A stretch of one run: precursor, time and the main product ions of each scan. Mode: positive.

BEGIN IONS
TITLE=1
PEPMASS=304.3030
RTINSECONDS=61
142.8638 10
202.9258 49
212.2325 57
218.9344 100
302.2111 70
END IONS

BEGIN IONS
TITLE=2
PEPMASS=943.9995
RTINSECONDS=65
563.7585 25
638.2362 30
703.9772 40
748.6600 21
749.9776 57
787.4677 27
829.6315 36
843.3972 20
846.6233 22
849.2121 32
852.6352 25
854.5993 24
855.1052 33
943.9911 100
END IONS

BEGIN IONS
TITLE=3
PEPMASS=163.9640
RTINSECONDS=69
97.9551 63
97.9921 43
115.9726 61
124.9762 39
132.0417 42
132.0806 51
133.9795 70
134.0445 40
139.9784 41
142.9853 100
143.9983 48
154.0038 49
162.0009 45
162.0237 39
END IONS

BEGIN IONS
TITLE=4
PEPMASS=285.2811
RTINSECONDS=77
111.0776 30
152.0159 30
185.0764 42
198.1072 35
202.9033 31
222.9166 31
228.8682 35
234.9570 31
242.9247 33
244.9340 74
260.9167 100
261.9139 35
271.8744 32
272.9183 35
END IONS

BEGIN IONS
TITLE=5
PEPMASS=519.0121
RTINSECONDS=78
271.1007 51
354.2043 52
394.8671 56
395.7846 59
412.9980 51
419.8326 51
428.8708 60
429.8599 98
447.8334 61
450.8157 55
462.8953 51
469.8279 52
477.4591 70
498.4940 100
END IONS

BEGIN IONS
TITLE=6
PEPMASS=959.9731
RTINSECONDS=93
718.6919 15
774.1625 12
784.1612 17
788.6790 11
826.6436 12
841.0880 13
841.9304 30
842.6115 20
865.6410 16
875.6176 13
888.5541 18
906.0880 17
911.6163 13
959.9662 100
END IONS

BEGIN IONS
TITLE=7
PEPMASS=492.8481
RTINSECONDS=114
294.8946 57
306.3221 64
322.8691 59
342.0182 64
371.1302 56
380.8719 57
401.8456 55
414.8826 95
417.4926 100
420.1586 80
426.1483 56
427.8334 61
429.7567 56
462.3179 66
END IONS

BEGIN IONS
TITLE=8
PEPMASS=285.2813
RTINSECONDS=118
164.9122 34
182.9447 28
219.9243 30
238.9112 28
244.9031 34
244.9411 57
248.9567 30
251.9065 42
260.9135 84
264.9467 30
269.9155 100
270.1061 30
272.0775 31
272.9147 30
END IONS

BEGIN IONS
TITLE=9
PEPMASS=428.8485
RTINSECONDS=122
282.8982 54
302.1908 55
321.3919 44
332.8596 62
343.1822 50
350.1738 50
357.8753 100
361.9088 47
368.3811 48
375.1689 44
383.1156 55
389.8605 42
404.3462 53
408.3595 62
END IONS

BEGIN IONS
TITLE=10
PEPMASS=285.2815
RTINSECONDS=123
184.8870 38
216.9438 46
224.9494 43
225.8871 37
230.9309 42
234.9561 42
243.0952 38
260.9180 55
262.9217 45
267.9728 43
269.9155 100
271.9105 87
278.9244 43
285.2796 76
END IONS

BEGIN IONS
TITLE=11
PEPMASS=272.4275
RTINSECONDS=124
130.0631 27
213.9224 29
215.9314 30
217.8940 29
230.9317 40
233.1304 29
234.9573 100
239.2620 39
239.9578 29
250.9343 30
252.9078 29
252.9617 27
257.9767 29
260.9113 30
END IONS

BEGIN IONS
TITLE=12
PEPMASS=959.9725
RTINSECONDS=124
716.6138 26
755.1442 22
760.6416 32
785.1639 21
797.2929 24
818.0767 21
838.6670 23
839.6810 23
847.1091 24
847.6070 22
856.6060 27
877.1012 22
922.2762 21
959.9693 100
END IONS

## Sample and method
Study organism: Montastraea annularis
Instrument: maXis
Study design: Microbial isolates associated with the coral Montastraea annularis were profiled by mass spectrometry for molecular networking. The runs include isolate extracts, a media blank and a solvent blank.
This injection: method: maXis
Title: M annularis microbial community isolates
Accession: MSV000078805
